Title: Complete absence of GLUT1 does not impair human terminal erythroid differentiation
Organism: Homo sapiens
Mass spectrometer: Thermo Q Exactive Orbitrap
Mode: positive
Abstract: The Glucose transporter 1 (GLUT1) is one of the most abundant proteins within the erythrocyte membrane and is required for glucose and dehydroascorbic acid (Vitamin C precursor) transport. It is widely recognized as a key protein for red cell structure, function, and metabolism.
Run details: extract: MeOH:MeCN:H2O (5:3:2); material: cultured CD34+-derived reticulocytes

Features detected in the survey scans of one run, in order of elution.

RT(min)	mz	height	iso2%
4.01	251.9285	4.8e4	-
4.01	66.9517	4.0e4	-
4.01	113.9307	3.6e4	-
4.02	68.4959	2.2e5	-
4.02	90.9483	9.4e4	-
4.02	128.9708	8.7e4	-
4.02	218.8673	8.6e4	-
4.02	85.9461	8.5e4	-
4.02	215.4595	6.7e4	-
4.02	217.9490	6.5e4	-
4.02	226.8965	6.0e4	-
4.02	163.9647	5.9e4	-
4.02	267.9005	5.4e4	-
4.02	322.0765	5.3e4	-
4.02	92.0066	2.2e5	-
4.02	161.9694	1.5e5	-
4.02	349.8105	5.3e4	-
4.02	114.9481	4.7e4	-
4.03	179.9907	5.4e4	-
4.03	152.9723	5.3e4	-
4.03	94.5473	4.6e4	-
4.03	152.4773	2.3e5	-
4.03	74.0972	6.9e4	-
4.03	94.5463	5.9e4	-
4.03	130.9329	5.8e4	-
4.03	257.8981	5.4e4	-
4.03	138.9642	4.5e4	-
4.04	135.9699	7.1e4	-
4.04	89.0035	6.2e4	-
4.04	201.9907	5.9e4	-
4.05	124.9777	9.8e4	-
4.05	117.9669	6.4e4	-
4.05	66.4916	5.3e4	-
4.05	118.9428	6.8e4	-
4.05	153.9822	6.5e4	-
4.05	148.9531	5.6e4	-
4.05	295.1098	4.2e4	-
4.05	120.9651	4.0e4	-
4.06	258.8859	2.2e5	-
4.06	363.7891	8.9e4	-
4.06	74.0334	5.9e4	-
4.06	290.9123	4.1e4	-
4.06	319.8884	3.5e4	-
4.06	84.9382	5.2e4	-
4.06	116.9765	3.9e4	-
4.07	92.0069	1.6e5	-
4.07	133.9746	1.4e5	-
4.07	86.0070	1.4e5	-
4.07	190.9928	7.2e4	-
4.07	102.0553	4.1e4	-
4.07	71.9410	4.0e4	-
4.07	161.4825	3.9e4	-
4.07	145.0351	3.9e4	-
4.07	481.7245	3.7e4	-
4.07	147.9704	2.0e5	-
4.07	77.5010	1.6e5	-
4.07	142.9665	1.0e5	-
4.07	136.4624	8.6e4	-
4.07	126.9644	8.0e4	-
4.07	263.8647	5.0e4	-
4.07	159.0060	4.4e4	-
4.07	221.9935	2.9e4	-
4.07	180.9671	2.9e4	-
4.08	87.5063	1.2e5	-
4.08	179.0924	8.6e4	-
4.08	149.9664	5.5e4	-
4.08	127.9796	4.8e4	-
4.08	97.0157	4.4e4	-
4.08	119.5138	3.4e4	-
4.08	100.0635	1.2e5	-
4.08	294.8624	7.8e4	-
4.08	127.4572	5.7e4	-
4.08	159.9454	4.1e4	-
4.08	463.1297	3.5e4	-
4.09	86.5062	5.7e4	-
4.09	138.9719	3.9e4	-
4.09	79.4999	3.0e4	-
4.10	135.9920	4.0e4	-
4.10	80.9961	3.6e4	-
4.10	187.9597	3.0e4	-
4.10	161.0027	2.8e4	-
4.10	112.9765	2.7e4	-
4.10	69.4959	1.5e5	-
4.10	133.9746	1.3e5	-
4.10	85.0403	8.0e4	-
4.10	72.0690	6.9e4	-
4.10	311.4528	5.3e4	-
4.10	227.9824	5.2e4	-
4.10	404.8156	4.7e4	-
4.10	345.8931	3.4e4	-
4.10	275.8884	3.4e4	-
4.10	135.9257	3.2e4	-
4.10	145.9804	3.2e4	-
4.10	224.8813	2.9e4	-
4.10	123.9697	2.8e4	-
4.10	172.0182	2.4e4	-
4.11	304.8911	1.3e5	-
4.11	318.9070	3.4e4	-
4.11	157.9939	3.1e4	-
4.11	394.7871	2.3e4	-
